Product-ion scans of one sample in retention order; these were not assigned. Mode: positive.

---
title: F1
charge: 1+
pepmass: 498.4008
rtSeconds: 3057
MZ: [291.193, 391.743, 405.080, 435.199, 453.344, 454.313, 470.042, 480.128, 480.355, 481.339]
I: [83, 463, 85, 74, 475, 81, 165, 1000, 124, 417]

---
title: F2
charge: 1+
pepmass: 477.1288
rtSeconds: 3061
MZ: [122.998, 197.871, 350.066, 368.077, 384.050, 432.070, 441.033, 449.078, 459.099, 460.085]
I: [82, 81, 172, 1000, 561, 81, 87, 85, 414, 125]

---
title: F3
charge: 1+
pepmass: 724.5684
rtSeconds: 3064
MZ: [405.309, 475.985, 505.102, 506.107, 523.113, 524.117, 616.176, 679.413, 706.204, 710.845]
I: [43, 40, 120, 230, 328, 1000, 64, 44, 65, 58]

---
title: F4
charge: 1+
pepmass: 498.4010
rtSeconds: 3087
MZ: [337.213, 354.240, 391.745, 392.247, 454.349, 481.132, 481.305, 481.340, 482.063, 482.346]
I: [355, 247, 701, 352, 261, 253, 589, 1000, 625, 243]

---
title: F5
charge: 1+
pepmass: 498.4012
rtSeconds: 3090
MZ: [391.745, 452.033, 453.346, 470.043, 470.374, 476.355, 480.073, 480.129, 480.357, 481.341]
I: [406, 123, 521, 694, 140, 116, 165, 1000, 150, 580]

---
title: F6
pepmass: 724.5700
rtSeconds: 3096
MZ: [336.332, 505.104, 506.107, 523.114, 524.117, 616.175, 679.406, 680.477, 710.905, 719.531]
I: [37, 100, 299, 443, 1000, 83, 61, 70, 38, 39]

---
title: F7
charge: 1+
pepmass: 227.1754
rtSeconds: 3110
MZ: [63.073, 80.876, 101.115, 120.024, 122.053, 164.145, 166.120, 182.162, 200.800, 210.168]
I: [24, 28, 34, 82, 24, 65, 25, 30, 27, 1000]

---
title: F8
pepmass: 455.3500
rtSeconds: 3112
MZ: [209.165, 210.168, 226.191, 227.195, 336.228, 337.232, 418.326, 436.336, 437.339, 455.350]
I: [210, 207, 66, 63, 64, 182, 62, 1000, 426, 521]

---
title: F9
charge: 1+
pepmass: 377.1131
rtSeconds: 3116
MZ: [303.040, 321.051, 331.071, 349.082, 377.113]
I: [22, 112, 189, 1000, 472]

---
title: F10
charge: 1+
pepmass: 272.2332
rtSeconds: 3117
MZ: [120.024, 126.128, 128.143, 199.217, 209.165, 227.148, 240.124, 244.202, 254.186, 255.170]
I: [79, 39, 129, 42, 29, 27, 32, 63, 40, 1000]

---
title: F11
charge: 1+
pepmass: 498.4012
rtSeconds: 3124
MZ: [215.129, 347.208, 391.746, 435.261, 453.271, 453.345, 470.043, 476.350, 480.130, 481.341]
I: [314, 109, 88, 1000, 433, 249, 205, 50, 187, 167]

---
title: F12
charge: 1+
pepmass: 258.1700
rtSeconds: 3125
MZ: [120.024, 136.076, 194.142, 217.049, 226.108, 226.144, 230.048, 231.064, 240.123, 241.155]
I: [81, 28, 39, 223, 96, 218, 83, 63, 164, 1000]

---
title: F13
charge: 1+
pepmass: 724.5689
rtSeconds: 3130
MZ: [505.103, 506.107, 523.114, 524.117, 616.176, 661.106, 678.506, 679.408, 680.477, 706.200]
I: [146, 283, 386, 1000, 88, 45, 40, 48, 81, 61]

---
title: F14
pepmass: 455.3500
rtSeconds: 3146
MZ: [209.165, 210.168, 226.191, 227.195, 336.228, 337.232, 338.235, 436.336, 437.339, 455.350]
I: [253, 254, 72, 68, 65, 211, 72, 1000, 764, 339]

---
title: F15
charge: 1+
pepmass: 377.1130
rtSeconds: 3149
MZ: [303.039, 321.051, 331.071, 349.082, 377.113]
I: [28, 123, 191, 1000, 513]

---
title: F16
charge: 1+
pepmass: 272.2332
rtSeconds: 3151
MZ: [120.024, 126.128, 128.143, 136.006, 177.813, 199.218, 227.148, 253.896, 255.170, 257.978]
I: [72, 46, 124, 28, 29, 46, 32, 31, 1000, 31]

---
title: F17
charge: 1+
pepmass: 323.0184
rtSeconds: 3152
MZ: [251.034, 295.024, 304.024, 305.028, 305.222, 323.019]
I: [133, 182, 1000, 257, 27, 990]

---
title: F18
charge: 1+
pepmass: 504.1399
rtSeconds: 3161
MZ: [195.938, 337.213, 355.221, 411.098, 441.193, 458.134, 459.139, 459.280, 485.077, 486.080]
I: [31, 43, 36, 104, 39, 96, 1000, 276, 122, 60]

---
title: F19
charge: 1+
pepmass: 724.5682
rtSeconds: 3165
MZ: [272.224, 326.768, 385.050, 505.104, 506.105, 523.113, 524.117, 567.266, 680.478, 702.916]
I: [47, 44, 64, 105, 224, 358, 1000, 54, 69, 55]

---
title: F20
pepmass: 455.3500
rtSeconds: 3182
MZ: [209.165, 210.168, 226.191, 227.195, 336.228, 337.232, 418.326, 436.336, 437.339, 455.350]
I: [213, 199, 60, 56, 62, 185, 58, 1000, 349, 565]

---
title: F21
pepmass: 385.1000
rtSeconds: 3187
MZ: [234.178, 325.746, 334.728, 335.229, 350.066, 353.207, 356.055, 362.770, 367.092, 368.077]
I: [108, 142, 390, 128, 97, 66, 70, 62, 63, 1000]

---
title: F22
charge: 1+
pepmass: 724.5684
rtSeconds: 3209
MZ: [212.219, 301.783, 384.038, 505.103, 506.106, 523.114, 524.117, 676.791, 680.474, 706.206]
I: [62, 62, 68, 79, 234, 369, 1000, 56, 95, 60]

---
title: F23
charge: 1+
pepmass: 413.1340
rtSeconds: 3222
MZ: [337.212, 354.239, 369.238, 382.234, 395.066, 396.069, 396.128, 404.282, 404.785, 405.287]
I: [493, 137, 1000, 812, 908, 777, 371, 237, 547, 136]

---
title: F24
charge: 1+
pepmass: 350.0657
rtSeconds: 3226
MZ: [304.024, 322.034, 323.038, 350.066]
I: [164, 1000, 50, 484]

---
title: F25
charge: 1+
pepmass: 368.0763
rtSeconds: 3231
MZ: [210.149, 227.175, 228.160, 242.175, 337.212, 340.045, 350.066, 351.069, 359.215, 368.076]
I: [92, 35, 44, 40, 1000, 50, 681, 346, 26, 29]

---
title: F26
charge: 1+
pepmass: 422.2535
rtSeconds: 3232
MZ: [120.024, 307.202, 377.113, 378.006, 381.010, 396.016, 399.021, 404.293, 409.015, 414.028]
I: [22, 27, 539, 1000, 46, 287, 60, 28, 23, 38]

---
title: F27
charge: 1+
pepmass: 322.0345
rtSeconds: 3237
MZ: [304.024, 322.035]
I: [1000, 673]

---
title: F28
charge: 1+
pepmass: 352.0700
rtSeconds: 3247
MZ: [305.028, 322.035, 323.038, 352.072]
I: [101, 116, 1000, 430]

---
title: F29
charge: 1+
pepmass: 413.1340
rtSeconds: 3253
MZ: [175.003, 342.076, 386.066, 395.066, 395.778, 396.066, 396.128, 404.282, 404.785, 405.287]
I: [180, 126, 551, 1000, 113, 994, 425, 280, 539, 147]

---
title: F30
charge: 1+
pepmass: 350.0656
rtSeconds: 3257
MZ: [304.024, 322.035, 350.066]
I: [151, 1000, 493]

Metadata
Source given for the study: environmental samples
Mass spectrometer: LTQ Orbitrap Velos Pro
Preparation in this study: Filtered stream water, nano-HPLC on in-house C18 column (ACN/water/formic acid gradient), LTQ Orbitrap Velos Pro, positive ESI, data-dependent top 5 CID MS2.
Setting: Alex Branch stream
Material: stream water
Health: hydraulic fracturing impacted
Microcosm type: abiotic
Treatment: DBNPA biocide
Time: day 7
Study: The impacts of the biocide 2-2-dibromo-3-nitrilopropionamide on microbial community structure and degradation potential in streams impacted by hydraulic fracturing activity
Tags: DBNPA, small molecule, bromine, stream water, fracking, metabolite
